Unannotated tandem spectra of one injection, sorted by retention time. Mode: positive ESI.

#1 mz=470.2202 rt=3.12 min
[470.2169, 100]
[452.2063, 15]
[453.2170, 13]
[391.2085, 12]
[362.1884, 12]
[213.1278, 11]
[381.1235, 10]
[250.1232, 10]
[157.0628, 10]
[133.0951, 9]
[468.2227, 9]
[263.1270, 9]
[155.1116, 9]
[450.4425, 9]
[409.2211, 9]
[295.1519, 8]
[239.9148, 8]
[304.1608, 8]

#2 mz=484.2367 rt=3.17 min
[484.2334, 100]
[466.2166, 19]
[223.0987, 16]
[465.2357, 13]
[482.2191, 11]
[482.2536, 11]
[263.1205, 11]
[275.1347, 10]
[145.0984, 9]
[219.0447, 9]
[178.9933, 9]
[244.1160, 9]
[390.2199, 9]
[218.1469, 9]
[109.0510, 8]
[214.1416, 8]
[371.1752, 8]
[423.2631, 8]

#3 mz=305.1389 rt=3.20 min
[257.1324, 100]
[274.2122, 75]
[263.1680, 74]
[215.1388, 71]
[225.1236, 70]
[303.1934, 60]
[169.1267, 57]
[285.1443, 55]
[286.2151, 55]
[246.2164, 52]
[203.8761, 48]
[287.2216, 48]
[135.1185, 47]
[135.0847, 46]
[155.0875, 46]
[249.9341, 45]
[109.1050, 45]
[131.0889, 41]

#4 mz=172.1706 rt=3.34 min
[172.1692, 100]
[130.1573, 20]
[130.0044, 9]
[116.9088, 7]
[116.1075, 6]
[130.0767, 6]
[142.0699, 6]
[144.1006, 6]
[158.1003, 6]
[128.0624, 6]
[155.9257, 5]
[97.9335, 5]
[153.0513, 5]
[55.9249, 5]
[130.9661, 5]
[126.9679, 5]
[132.0159, 4]
[134.9799, 4]

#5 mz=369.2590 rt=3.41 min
[369.2552, 100]
[260.2369, 31]
[291.2779, 27]
[352.1587, 23]
[261.2347, 16]
[353.1613, 11]
[354.1623, 9]
[293.1406, 9]
[134.0982, 9]
[292.2786, 9]
[105.0666, 8]
[170.1016, 7]
[246.1356, 7]
[335.1520, 7]
[313.1997, 6]
[367.2464, 6]
[161.0931, 6]
[154.0354, 6]

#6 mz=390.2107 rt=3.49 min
[374.2156, 100]
[375.2108, 26]
[390.2053, 24]
[388.1942, 12]
[143.0849, 10]
[358.1797, 10]
[329.2109, 8]
[382.2040, 7]
[223.0994, 7]
[276.1037, 6]
[340.1695, 6]
[260.7568, 6]
[360.1915, 6]
[372.1974, 6]
[289.1112, 6]
[333.2060, 6]
[356.1740, 6]
[192.0322, 6]

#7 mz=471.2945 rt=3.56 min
[471.2899, 100]
[469.2418, 12]
[428.9153, 10]
[388.4450, 9]
[428.4043, 9]
[361.2180, 8]
[436.2544, 8]
[469.1395, 8]
[179.1033, 8]
[424.1952, 8]
[411.2478, 8]
[441.9109, 7]
[109.0991, 7]
[363.1497, 7]
[396.1544, 7]
[278.8846, 7]
[143.0896, 6]
[222.0868, 6]

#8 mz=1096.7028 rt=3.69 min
[294.8800, 100]
[438.9338, 88]
[292.8785, 50]
[440.9307, 49]
[296.8759, 48]
[802.8225, 42]
[319.8787, 27]
[804.8148, 24]
[443.9270, 23]
[446.9129, 22]
[800.8185, 22]
[418.9150, 22]
[439.9359, 22]
[436.9295, 21]
[278.8809, 21]
[805.8365, 21]
[441.9321, 20]
[278.9769, 19]

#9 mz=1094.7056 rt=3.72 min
[294.8779, 100]
[438.9314, 72]
[802.8256, 63]
[292.8785, 60]
[445.9141, 45]
[296.8739, 40]
[440.9283, 38]
[436.9327, 34]
[418.9023, 24]
[786.7989, 24]
[784.8091, 21]
[437.9462, 21]
[295.8766, 21]
[800.8226, 20]
[804.8110, 19]
[711.8679, 18]
[804.8297, 18]
[405.9101, 18]

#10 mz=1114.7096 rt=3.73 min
[438.9315, 100]
[294.8787, 72]
[440.9293, 41]
[436.9358, 36]
[296.8769, 34]
[292.8806, 31]
[802.8235, 22]
[418.9063, 22]
[445.9177, 18]
[405.9097, 17]
[804.8203, 16]
[319.8748, 15]
[800.8245, 14]
[775.8106, 13]
[447.9198, 13]
[372.9044, 12]
[437.9443, 12]
[276.8842, 11]

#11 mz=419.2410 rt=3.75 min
[419.2376, 100]
[388.2299, 69]
[217.1435, 59]
[417.2216, 56]
[154.1224, 52]
[404.2393, 51]
[170.1160, 47]
[119.0856, 41]
[137.0435, 40]
[327.1590, 39]
[214.1187, 38]
[145.0987, 37]
[281.1815, 37]
[310.8829, 37]
[167.8044, 36]
[236.1376, 36]
[101.1142, 36]
[328.7195, 35]

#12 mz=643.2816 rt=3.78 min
[643.2748, 100]
[584.2536, 26]
[626.2719, 18]
[625.2606, 14]
[585.2518, 13]
[553.2455, 12]
[293.1657, 11]
[565.2426, 11]
[424.2252, 11]
[611.2468, 11]
[108.0559, 10]
[567.2723, 10]
[640.3589, 10]
[140.0538, 10]
[187.1064, 10]
[393.2365, 10]
[417.6796, 10]
[170.1199, 9]

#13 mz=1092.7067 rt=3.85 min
[438.9340, 100]
[294.8792, 90]
[292.8826, 73]
[436.9334, 66]
[802.8170, 36]
[800.8216, 32]
[296.8747, 30]
[445.9163, 26]
[418.9053, 24]
[443.9205, 21]
[440.9282, 19]
[804.8194, 17]
[782.8112, 16]
[317.8741, 15]
[439.9345, 14]
[405.9120, 13]
[319.8775, 13]
[417.9189, 11]

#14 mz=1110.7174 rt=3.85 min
[438.9315, 100]
[294.8783, 96]
[436.9334, 66]
[292.8814, 64]
[440.9301, 46]
[418.9055, 29]
[296.8758, 29]
[445.9156, 28]
[802.8165, 25]
[800.8209, 22]
[416.9048, 19]
[775.8068, 18]
[443.9180, 17]
[319.8733, 15]
[773.8057, 14]
[392.9245, 14]
[278.8817, 13]
[804.8115, 13]

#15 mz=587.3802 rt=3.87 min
[587.3751, 100]
[585.2602, 16]
[209.1013, 12]
[211.0628, 11]
[496.2185, 11]
[141.0564, 10]
[355.1885, 10]
[117.0703, 10]
[570.2253, 10]
[165.1235, 10]
[268.0635, 10]
[457.2900, 10]
[516.3604, 10]
[227.9557, 9]
[256.0533, 9]
[387.1617, 9]
[95.0809, 9]
[113.0611, 9]

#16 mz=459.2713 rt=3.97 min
[459.2654, 100]
[332.1643, 27]
[441.2590, 15]
[457.2272, 12]
[457.2599, 10]
[204.0827, 8]
[159.0329, 8]
[274.1690, 7]
[415.1980, 7]
[400.2450, 6]
[179.0763, 6]
[224.0860, 6]
[211.1326, 6]
[181.1061, 6]
[353.2060, 6]
[342.0519, 6]
[350.1791, 6]
[435.2157, 6]

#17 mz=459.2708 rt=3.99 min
[459.2679, 100]
[332.1688, 33]
[251.1443, 21]
[314.1551, 18]
[227.1124, 15]
[402.1863, 15]
[457.2704, 15]
[205.1017, 15]
[233.1081, 14]
[441.2596, 14]
[345.1987, 13]
[426.7209, 13]
[186.0515, 13]
[165.0802, 13]
[401.1572, 13]
[331.1997, 12]
[223.0933, 12]
[383.2093, 12]

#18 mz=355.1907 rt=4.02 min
[355.1877, 100]
[295.1683, 5]
[297.1476, 5]
[240.1000, 5]
[109.1004, 5]
[171.1181, 5]
[219.9474, 4]
[269.0619, 4]
[257.1886, 4]
[273.1844, 4]
[212.0762, 4]
[287.0199, 4]
[188.1012, 4]
[281.1448, 4]
[322.0815, 4]
[195.0566, 4]
[294.1726, 4]
[154.0576, 4]

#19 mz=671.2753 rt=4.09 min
[671.2695, 100]
[553.2400, 19]
[669.3762, 17]
[525.2425, 16]
[597.2169, 14]
[536.2621, 13]
[539.2528, 12]
[326.2053, 12]
[420.2614, 12]
[586.2621, 11]
[546.2308, 11]
[668.3827, 11]
[413.8195, 11]
[660.7892, 11]
[275.1910, 11]
[295.1757, 11]
[584.2563, 11]
[337.0891, 10]

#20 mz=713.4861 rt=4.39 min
[713.4815, 100]
[711.3605, 17]
[337.1990, 13]
[441.1853, 13]
[237.1638, 12]
[612.2779, 12]
[210.0810, 11]
[117.0725, 11]
[200.1172, 11]
[259.1213, 11]
[336.1217, 11]
[691.2667, 11]
[136.9386, 11]
[515.1990, 11]
[311.1249, 10]
[398.1489, 10]
[634.8099, 10]
[289.1445, 10]

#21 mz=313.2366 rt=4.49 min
[313.2357, 100]
[261.1103, 9]
[277.1727, 7]
[311.1265, 6]
[200.0780, 5]
[201.1012, 5]
[234.9075, 5]
[229.0752, 5]
[290.7070, 5]
[236.0986, 4]
[234.1120, 4]
[258.1599, 4]
[159.1181, 4]
[251.1948, 4]
[236.9222, 4]
[282.1818, 4]
[142.9872, 4]
[144.0482, 4]

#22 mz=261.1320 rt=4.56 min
[261.1292, 100]
[219.0978, 15]
[259.1636, 12]
[259.1102, 12]
[190.0880, 10]
[177.0762, 9]
[186.1391, 8]
[157.0485, 8]
[191.0688, 8]
[193.1017, 8]
[204.9919, 8]
[161.1302, 8]
[214.9522, 8]
[137.0923, 8]
[259.0826, 8]
[257.9678, 7]
[158.0478, 7]
[218.0652, 7]

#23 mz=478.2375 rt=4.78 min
[478.2329, 100]
[393.1599, 11]
[263.0660, 8]
[464.2927, 7]
[189.1004, 7]
[285.1349, 7]
[462.2494, 7]
[235.1332, 6]
[350.8950, 6]
[393.6665, 6]
[156.1073, 6]
[279.1310, 6]
[407.8699, 6]
[390.0105, 6]
[321.1806, 6]
[473.3075, 6]
[396.2889, 6]
[475.3119, 6]

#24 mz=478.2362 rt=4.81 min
[478.2331, 100]
[299.1625, 2]
[300.1689, 2]
[475.2266, 2]
[145.0988, 2]
[393.1548, 2]
[251.1571, 2]
[315.0625, 2]
[193.9825, 2]
[225.1612, 2]
[463.3072, 2]
[406.1316, 2]
[438.7938, 2]
[469.2594, 2]
[263.0919, 2]
[265.0810, 2]
[310.1046, 2]
[399.2224, 2]

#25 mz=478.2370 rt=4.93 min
[478.2346, 100]
[410.1682, 1]
[475.2269, 1]
[393.1594, 1]

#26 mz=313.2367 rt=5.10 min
[313.2342, 100]
[311.1622, 6]
[269.1008, 3]
[277.1094, 2]
[110.1032, 2]
[215.9864, 2]
[282.7903, 2]
[230.0944, 2]
[253.9051, 2]
[177.1265, 2]
[211.8617, 2]
[277.2220, 2]
[183.0663, 2]
[247.0731, 2]
[192.0991, 2]
[291.1276, 2]
[211.0918, 2]
[243.9453, 2]

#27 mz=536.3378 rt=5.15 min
[536.3329, 100]
[528.4870, 11]
[534.2979, 11]
[387.2482, 10]
[461.2399, 10]
[448.0804, 9]
[485.7082, 8]
[290.1166, 8]
[534.3578, 7]
[370.1881, 7]
[498.1804, 7]
[307.3068, 7]
[311.8099, 7]
[457.1712, 7]
[516.3246, 7]
[217.0773, 7]
[519.4834, 7]
[359.6873, 7]

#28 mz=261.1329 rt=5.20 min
[261.1294, 100]
[259.2856, 22]
[259.1135, 9]
[258.2786, 8]
[232.1153, 7]
[258.1404, 7]
[220.9342, 7]
[259.1647, 7]
[162.9695, 7]
[219.0942, 7]
[191.0358, 7]
[99.0811, 6]
[158.9498, 6]
[180.9452, 6]
[204.1834, 6]
[131.0070, 6]
[181.9532, 6]
[222.8048, 6]

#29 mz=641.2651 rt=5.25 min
[641.2626, 100]
[623.2468, 23]
[639.2391, 21]
[624.2445, 18]
[638.3613, 17]
[563.2258, 17]
[567.2269, 14]
[609.2404, 13]
[548.1946, 13]
[281.1892, 13]
[441.0732, 12]
[393.6985, 11]
[547.2048, 11]
[637.2354, 11]
[633.2025, 10]
[638.7536, 10]
[347.1579, 10]
[396.1586, 10]

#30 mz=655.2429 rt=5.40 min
[655.2399, 100]
[568.2266, 16]
[555.2127, 16]
[625.2325, 14]
[534.2366, 14]
[399.2085, 12]
[569.1827, 11]
[569.2247, 11]
[539.2267, 11]
[225.1161, 11]
[201.0940, 10]
[552.2276, 10]
[230.1275, 10]
[550.2037, 10]
[587.6947, 10]
[639.2380, 10]
[652.2148, 10]
[580.1634, 10]

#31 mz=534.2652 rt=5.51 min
[515.3520, 100]
[532.3826, 89]
[165.0957, 64]
[516.3765, 64]
[278.2175, 56]
[515.3605, 48]
[287.1483, 47]
[238.1245, 44]
[321.2347, 42]
[235.2005, 41]
[109.0513, 40]
[333.2386, 39]
[482.1776, 39]
[209.1103, 37]
[223.1499, 37]
[303.1332, 37]
[331.1673, 37]
[471.7806, 36]

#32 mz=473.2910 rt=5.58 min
[473.2846, 100]
[359.2058, 18]
[311.1467, 12]
[462.2152, 10]
[459.8136, 10]
[260.1495, 9]
[315.1860, 9]
[133.0876, 9]
[135.0309, 9]
[423.1967, 9]
[182.8942, 8]
[471.2926, 8]
[376.1321, 8]
[209.1102, 8]
[332.0659, 8]
[175.0746, 8]
[255.1373, 8]
[269.0619, 8]

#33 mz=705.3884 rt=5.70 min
[705.3788, 100]
[643.3831, 55]
[273.0931, 41]
[183.0643, 29]
[661.3961, 15]
[131.0823, 15]
[644.3775, 15]
[656.9380, 14]
[483.3172, 14]
[214.0633, 12]
[268.2169, 12]
[315.2106, 12]
[189.0222, 11]
[392.2421, 11]
[242.0994, 11]
[193.0963, 11]
[288.1471, 11]
[375.2254, 11]

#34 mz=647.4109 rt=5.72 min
[647.4026, 100]
[329.2073, 23]
[214.1428, 14]
[297.1860, 12]
[212.0878, 11]
[213.1267, 10]
[645.3868, 9]
[437.2605, 9]
[166.0840, 8]
[422.7666, 8]
[628.3630, 8]
[589.8632, 8]
[631.9001, 8]
[387.0485, 7]
[588.8839, 7]
[486.2368, 7]
[331.2057, 7]
[629.3661, 7]

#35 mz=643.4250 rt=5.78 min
[329.2072, 100]
[641.2583, 68]
[315.1974, 61]
[278.1820, 47]
[636.9175, 42]
[591.8862, 41]
[643.4175, 36]
[582.3706, 34]
[131.0891, 31]
[343.2046, 31]
[467.7812, 31]
[547.2551, 31]
[618.3108, 31]
[271.1814, 30]
[343.2304, 29]
[455.8109, 29]
[170.1197, 29]
[199.1423, 29]

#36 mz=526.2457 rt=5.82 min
[526.2397, 100]
[160.0368, 7]
[523.3172, 7]
[307.6975, 6]
[524.3226, 6]
[121.0683, 5]
[452.1844, 5]
[523.1392, 5]
[334.1395, 5]
[430.2509, 5]
[460.1972, 5]
[439.2642, 4]
[499.2912, 4]
[145.1057, 4]
[517.2336, 4]
[197.1159, 4]
[205.1286, 4]
[347.0941, 4]

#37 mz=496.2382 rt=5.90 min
[496.2327, 100]
[277.1329, 15]
[439.6904, 15]
[461.2673, 15]
[226.9479, 13]
[493.3197, 12]
[494.2846, 12]
[127.9162, 11]
[150.1355, 11]
[258.9504, 11]
[194.0601, 11]
[410.1602, 11]
[454.3036, 11]
[233.1051, 11]
[414.1441, 11]
[446.7379, 11]
[270.1960, 10]
[327.2167, 10]

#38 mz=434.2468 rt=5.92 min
[434.2432, 100]
[432.2234, 10]
[345.1693, 2]
[351.1519, 2]
[267.1297, 2]
[270.2288, 2]
[263.1436, 2]
[138.1081, 2]
[149.0218, 2]
[358.2021, 2]
[431.7062, 2]
[104.9301, 2]
[195.1290, 2]
[405.1594, 2]
[419.7076, 2]
[223.0399, 2]
[331.3448, 2]
[344.2382, 2]

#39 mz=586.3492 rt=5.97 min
[586.3468, 100]
[504.2654, 10]
[315.1793, 8]
[505.2764, 7]
[429.2337, 7]
[490.2805, 6]
[444.1572, 6]
[269.1371, 6]
[154.1343, 5]
[316.1621, 5]
[149.0960, 5]
[489.1820, 5]
[260.1111, 5]
[329.2107, 5]
[489.7280, 5]
[583.2845, 5]
[584.4095, 5]
[393.2521, 5]

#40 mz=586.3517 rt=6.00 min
[586.3496, 100]
[429.2335, 20]
[315.1686, 14]
[430.2449, 14]
[232.1294, 14]
[584.2037, 14]
[210.1494, 11]
[384.3091, 11]
[544.8283, 11]
[190.0637, 10]
[504.2840, 10]
[298.9807, 10]
[445.1589, 10]
[351.1557, 9]
[359.1977, 9]
[314.1942, 9]
[441.9388, 9]
[514.2969, 9]

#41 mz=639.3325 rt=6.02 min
[639.3278, 100]
[591.8906, 47]
[455.8124, 43]
[100.1119, 32]
[456.3203, 31]
[636.9092, 29]
[447.1733, 28]
[211.1427, 28]
[548.3777, 27]
[584.8804, 27]
[636.4141, 26]
[277.1849, 25]
[547.8788, 23]
[448.8092, 23]
[592.3911, 21]
[496.8459, 18]
[404.2855, 17]
[449.8099, 17]

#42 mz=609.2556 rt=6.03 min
[609.2480, 100]
[577.2244, 27]
[560.4262, 13]
[499.2273, 12]
[581.2672, 11]
[597.3165, 11]
[181.1008, 10]
[253.1038, 10]
[596.2566, 10]
[169.0987, 10]
[271.0932, 10]
[283.0183, 10]
[448.7974, 10]
[191.1021, 9]
[568.6780, 9]
[174.0334, 9]
[242.1492, 9]
[128.0603, 9]

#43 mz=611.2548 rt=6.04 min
[609.2450, 100]
[611.2462, 94]
[484.1283, 11]
[608.2636, 10]
[609.3306, 10]
[533.4045, 9]
[581.9003, 8]
[566.2692, 8]
[593.1648, 8]
[298.1206, 8]
[302.1962, 8]
[466.1643, 8]
[96.0773, 8]
[315.1895, 8]
[524.4060, 8]
[346.7275, 7]
[391.2180, 7]
[407.2270, 7]

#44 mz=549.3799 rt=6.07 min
[549.3756, 100]
[547.3267, 9]
[522.2720, 7]
[365.7484, 6]
[384.1841, 6]
[162.0437, 6]
[163.0053, 6]
[219.1601, 6]
[422.8570, 6]
[166.0252, 6]
[364.6987, 6]
[188.0467, 6]
[189.0168, 6]
[509.9907, 6]
[542.2435, 6]
[546.3621, 6]
[439.0021, 5]
[321.2535, 5]

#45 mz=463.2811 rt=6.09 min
[114.0901, 100]
[177.1107, 65]
[461.2643, 53]
[440.1576, 49]
[454.2164, 47]
[447.2635, 43]
[424.1385, 41]
[424.2786, 41]
[460.2622, 41]
[223.0604, 41]
[212.0762, 38]
[280.1692, 38]
[448.2237, 37]
[232.1154, 37]
[276.1429, 37]
[416.7237, 37]
[414.2693, 36]
[407.3111, 36]

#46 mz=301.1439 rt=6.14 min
[301.1408, 100]
[299.2209, 12]
[245.0814, 7]
[281.2545, 7]
[262.8532, 6]
[117.0714, 6]
[211.1471, 6]
[285.2225, 6]
[88.9536, 6]
[252.1264, 6]
[124.0340, 6]
[143.0825, 6]
[207.0490, 6]
[298.3718, 6]
[186.1331, 5]
[258.2465, 5]
[258.2918, 5]
[255.0453, 5]

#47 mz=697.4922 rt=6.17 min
[697.4886, 100]
[695.4713, 8]
[233.1388, 7]
[666.4153, 7]
[377.2064, 7]
[677.4037, 7]
[692.6136, 6]
[55.9890, 6]
[377.2721, 6]
[658.9097, 6]
[140.0751, 6]
[342.1258, 6]
[525.3779, 5]
[474.2135, 5]
[531.2333, 5]
[663.3516, 5]
[392.2625, 5]
[670.2896, 5]

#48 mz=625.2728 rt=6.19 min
[623.2357, 100]
[109.1032, 99]
[502.2215, 90]
[608.2344, 72]
[271.1325, 71]
[575.2340, 69]
[440.6843, 68]
[607.2435, 66]
[408.7025, 65]
[100.1081, 61]
[474.7593, 61]
[507.1407, 59]
[152.0878, 58]
[173.0737, 58]
[420.2133, 58]
[492.8645, 58]
[493.7633, 58]
[322.1495, 57]

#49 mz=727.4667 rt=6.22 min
[727.4604, 100]
[725.4014, 6]
[273.1479, 6]
[247.1370, 4]
[287.1234, 4]
[274.1561, 4]
[356.2008, 4]
[723.4871, 3]
[158.1155, 3]
[207.1347, 3]
[374.2061, 3]
[382.2091, 3]
[383.2145, 3]
[707.2502, 3]
[209.1072, 3]
[721.7467, 2]
[149.0933, 2]
[308.1483, 2]

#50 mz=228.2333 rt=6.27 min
[228.2318, 100]
[186.9527, 14]
[145.9278, 9]
[130.0838, 7]
[179.0894, 6]
[186.1844, 6]
[125.0978, 6]
[151.1074, 5]
[169.0777, 5]
[128.9491, 5]
[109.1035, 5]
[152.9479, 5]
[188.9510, 5]
[211.1873, 5]
[121.0990, 5]
[164.0868, 5]
[182.1949, 5]
[181.9452, 4]

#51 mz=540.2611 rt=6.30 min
[540.2532, 100]
[205.1223, 14]
[231.1352, 13]
[245.1105, 11]
[508.1848, 9]
[359.1817, 9]
[320.2301, 9]
[206.1261, 8]
[480.4652, 8]
[371.1583, 8]
[152.9971, 8]
[258.2300, 8]
[482.1763, 8]
[492.7038, 8]
[498.5001, 8]
[156.1370, 8]
[224.1526, 8]
[470.1796, 8]

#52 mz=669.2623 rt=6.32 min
[669.2568, 100]
[582.2472, 12]
[567.2230, 7]
[553.2445, 7]
[554.2523, 6]
[583.2497, 5]
[667.2374, 3]
[539.2271, 3]
[568.2268, 3]
[565.2411, 2]
[533.2174, 2]
[523.2332, 2]
[555.2532, 2]
[511.2296, 1]
[569.2345, 1]
[537.2428, 1]
[512.2411, 1]
[505.2199, 1]

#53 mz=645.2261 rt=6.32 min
[645.2217, 100]
[502.1639, 45]
[546.1527, 18]
[503.1625, 15]
[504.1589, 9]
[420.0381, 9]
[547.1503, 6]
[548.1552, 5]
[363.0650, 4]
[405.0594, 4]
[503.8445, 4]
[378.2578, 4]
[340.0851, 3]
[643.4258, 3]
[341.0548, 3]
[342.0704, 3]
[641.4255, 3]
[554.9004, 3]

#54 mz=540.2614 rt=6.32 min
[540.2592, 100]
[205.1219, 25]
[204.0632, 18]
[245.1123, 17]
[160.0333, 10]
[534.2643, 9]
[172.9322, 8]
[424.1920, 8]
[376.7227, 8]
[166.0969, 8]
[221.1533, 8]
[272.1852, 8]
[457.4096, 8]
[133.1021, 7]
[429.0797, 7]
[118.0738, 7]
[318.1354, 7]
[534.8210, 7]

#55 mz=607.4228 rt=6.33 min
[607.4156, 100]
[604.3800, 14]
[592.3068, 10]
[318.1005, 9]
[587.0244, 9]
[226.1296, 9]
[353.2207, 8]
[584.2839, 8]
[282.0613, 8]
[341.2239, 8]
[474.5551, 8]
[605.2757, 8]
[213.1558, 8]
[522.1659, 8]
[540.1966, 8]
[304.0916, 8]
[493.7703, 8]
[478.8527, 8]

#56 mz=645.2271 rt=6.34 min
[645.2210, 100]
[502.1631, 46]
[546.1511, 16]
[503.1641, 13]
[504.1594, 10]
[547.1542, 5]
[363.0689, 4]
[548.1493, 2]
[343.0758, 2]
[545.1630, 2]
[500.1498, 2]
[505.1620, 2]
[342.0712, 2]
[599.2216, 2]
[499.1835, 2]
[461.1355, 2]
[486.1369, 2]
[420.0403, 1]

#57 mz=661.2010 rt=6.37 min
[661.1921, 100]
[657.3868, 9]
[566.1220, 9]
[110.0761, 9]
[657.3487, 8]
[137.0550, 8]
[308.2006, 8]
[476.1952, 8]
[652.8632, 8]
[254.2097, 8]
[424.9094, 8]
[163.0712, 7]
[500.1189, 7]
[287.1445, 7]
[100.1319, 7]
[149.0569, 7]
[357.2455, 7]
[142.0739, 7]

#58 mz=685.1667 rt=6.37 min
[685.1591, 100]
[683.4329, 53]
[525.0662, 35]
[559.0579, 33]
[427.9915, 23]
[426.0034, 22]
[553.2524, 21]
[459.9835, 19]
[527.0633, 17]
[427.0026, 16]
[588.0830, 16]
[541.0619, 15]
[561.0558, 15]
[460.9895, 13]
[526.0706, 13]
[420.0169, 13]
[458.7682, 13]
[639.1533, 13]

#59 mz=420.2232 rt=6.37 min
[420.2178, 100]
[392.2326, 44]
[365.1925, 26]
[364.1904, 18]
[272.1621, 16]
[412.1776, 15]
[133.0859, 15]
[242.1613, 14]
[417.7237, 14]
[309.1641, 13]
[332.1019, 13]
[171.0689, 13]
[271.1617, 13]
[311.1881, 13]
[377.0626, 12]
[243.1844, 12]
[251.1631, 12]
[314.1196, 12]

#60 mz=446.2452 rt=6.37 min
[446.2414, 100]
[177.8451, 8]
[212.0298, 7]
[427.3580, 7]
[380.6730, 6]
[245.1374, 6]
[373.0732, 6]
[430.7343, 6]
[274.1126, 6]
[443.2853, 6]
[340.1621, 5]
[400.3042, 5]
[430.9285, 5]
[168.0597, 5]
[412.2625, 5]
[434.2358, 5]
[140.9713, 5]
[315.0692, 5]

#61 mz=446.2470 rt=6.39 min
[446.2439, 100]
[352.1183, 1]
[389.6844, 1]
[217.0878, 1]
[330.1176, 1]
[163.1501, 1]
[337.1481, 1]
[289.8897, 1]
[361.9937, 1]
[133.0218, 1]
[368.1196, 1]
[396.2572, 1]
[400.0856, 1]
[141.0755, 1]
[311.2060, 1]
[365.8816, 1]
[443.0437, 1]
[443.0911, 1]

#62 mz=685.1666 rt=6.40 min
[683.4338, 100]
[685.1586, 86]
[559.0566, 18]
[459.9846, 17]
[525.0685, 16]
[391.2142, 15]
[461.9805, 14]
[682.8215, 13]
[425.9993, 13]
[542.0941, 13]
[561.0638, 12]
[639.1339, 12]
[428.0063, 12]
[515.0459, 12]
[589.0804, 11]
[683.3026, 10]
[209.1130, 10]
[332.1711, 10]

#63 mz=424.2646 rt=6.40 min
[392.2343, 100]
[169.0400, 69]
[394.2301, 66]
[168.0580, 41]
[424.2636, 41]
[393.2389, 36]
[171.0383, 26]
[188.0616, 14]
[133.0746, 13]
[186.0643, 11]
[421.2780, 10]
[170.0503, 10]
[282.1259, 9]
[99.9409, 8]
[107.0919, 8]
[169.0857, 8]
[70.0490, 8]
[421.2394, 7]

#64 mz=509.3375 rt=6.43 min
[507.3285, 100]
[507.2486, 26]
[506.2455, 21]
[509.3358, 18]
[271.1451, 5]
[243.1180, 5]
[381.1880, 5]
[433.2326, 5]
[506.7455, 4]
[301.2590, 4]
[109.1030, 4]
[188.0601, 4]
[387.1461, 4]
[389.2401, 4]
[507.7900, 4]
[331.1522, 4]
[425.7835, 4]
[448.9864, 4]

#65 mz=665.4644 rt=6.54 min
[665.4606, 100]
[525.1672, 26]
[651.2637, 23]
[385.1364, 9]
[582.2366, 9]
[352.0549, 8]
[212.0336, 7]
[663.3604, 7]
[663.4586, 5]
[181.1245, 5]
[172.0877, 5]
[203.0955, 5]
[493.1464, 5]
[590.1912, 5]
[282.8939, 5]
[330.2292, 5]
[231.1187, 4]
[264.0963, 4]

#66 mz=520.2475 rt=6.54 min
[520.2436, 100]
[164.0918, 6]
[388.1648, 6]
[171.1022, 6]
[387.1538, 5]
[263.1172, 5]
[150.0596, 5]
[332.1778, 5]
[268.0960, 5]
[466.1808, 5]
[284.1405, 5]
[342.8872, 5]
[491.8699, 5]
[301.2105, 4]
[311.1668, 4]
[489.4716, 4]
[137.0945, 4]
[133.0950, 4]

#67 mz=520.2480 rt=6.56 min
[520.2433, 100]
[518.3727, 3]
[169.0830, 3]
[351.2671, 2]
[233.1931, 2]
[220.0832, 2]
[242.1056, 2]
[485.3025, 2]
[517.7004, 2]
[244.1693, 2]
[244.0916, 1]
[179.9561, 1]
[338.9153, 1]
[372.3226, 1]
[517.7548, 1]
[422.6808, 1]
[479.2404, 1]
[109.1090, 1]

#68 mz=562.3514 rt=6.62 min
[562.3455, 100]
[405.2385, 13]
[406.2388, 6]
[353.2019, 5]
[335.1892, 5]
[375.2216, 4]
[250.1424, 4]
[291.1660, 4]
[210.1487, 3]
[449.2624, 3]
[354.2045, 3]
[432.2523, 3]
[407.2375, 2]
[232.1292, 2]
[178.0758, 2]
[433.2253, 2]
[194.0879, 2]
[365.2555, 2]

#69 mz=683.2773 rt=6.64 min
[683.2711, 100]
[582.2457, 42]
[583.2485, 22]
[567.2245, 21]
[553.2451, 20]
[554.2488, 10]
[568.2256, 10]
[566.2506, 7]
[533.2114, 6]
[569.2314, 6]
[555.2496, 5]
[565.2494, 5]
[535.1892, 5]
[584.2551, 5]
[536.2007, 5]
[539.2314, 4]
[551.2183, 4]
[507.2008, 3]

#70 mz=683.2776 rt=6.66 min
[683.2725, 100]
[582.2458, 17]
[583.2484, 9]
[553.2432, 8]
[567.2212, 7]
[554.2496, 5]
[568.2265, 4]
[533.2170, 3]
[555.2560, 2]
[539.2278, 2]
[584.2488, 2]
[551.2294, 2]
[505.2180, 2]
[511.2401, 2]
[569.2272, 2]
[523.2397, 1]
[552.2286, 1]
[681.2896, 1]

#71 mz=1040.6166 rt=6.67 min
[1040.6027, 100]
[285.1279, 13]
[463.2423, 13]
[282.1515, 12]
[731.4081, 11]
[205.0090, 10]
[236.2024, 10]
[272.1162, 10]
[836.0757, 10]
[207.1375, 10]
[966.6374, 9]
[202.0957, 9]
[815.4302, 9]
[976.5818, 9]
[170.1405, 9]
[604.0520, 9]
[894.3396, 9]
[288.9246, 9]

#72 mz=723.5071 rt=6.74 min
[723.4992, 100]
[226.9467, 7]
[375.2447, 7]
[720.4430, 6]
[721.4031, 6]
[720.3350, 5]
[467.0673, 5]
[324.1064, 4]
[428.7667, 4]
[500.2218, 4]
[567.3071, 4]
[625.7519, 4]
[488.2756, 4]
[719.4636, 4]
[107.0878, 4]
[371.2231, 4]
[421.1725, 4]
[150.1038, 4]

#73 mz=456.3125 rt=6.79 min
[334.1976, 100]
[456.3106, 23]
[335.2017, 22]
[453.4285, 7]
[336.2024, 7]
[418.3505, 5]
[110.0949, 5]
[453.8029, 5]
[125.0578, 5]
[211.1006, 5]
[181.0926, 5]
[280.1326, 4]
[167.1759, 4]
[155.0696, 4]
[184.1694, 4]
[301.2627, 4]
[104.0430, 4]
[290.1777, 4]

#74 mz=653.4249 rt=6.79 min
[653.4205, 100]
[151.0806, 11]
[323.2432, 10]
[651.9230, 10]
[195.1038, 9]
[567.2561, 9]
[169.1037, 9]
[651.3489, 9]
[622.3975, 8]
[621.4039, 8]
[135.1188, 8]
[493.2927, 8]
[575.0598, 8]
[224.9400, 7]
[623.3964, 7]
[447.6930, 7]
[305.0745, 7]
[351.2186, 7]

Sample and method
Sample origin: Cyanobacteria
Mass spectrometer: maXis
Preparation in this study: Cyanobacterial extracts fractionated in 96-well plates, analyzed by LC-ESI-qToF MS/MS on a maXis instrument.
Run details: method: LC-ESI-qToF MS/MS, maXis
Title: Cyanobacteria
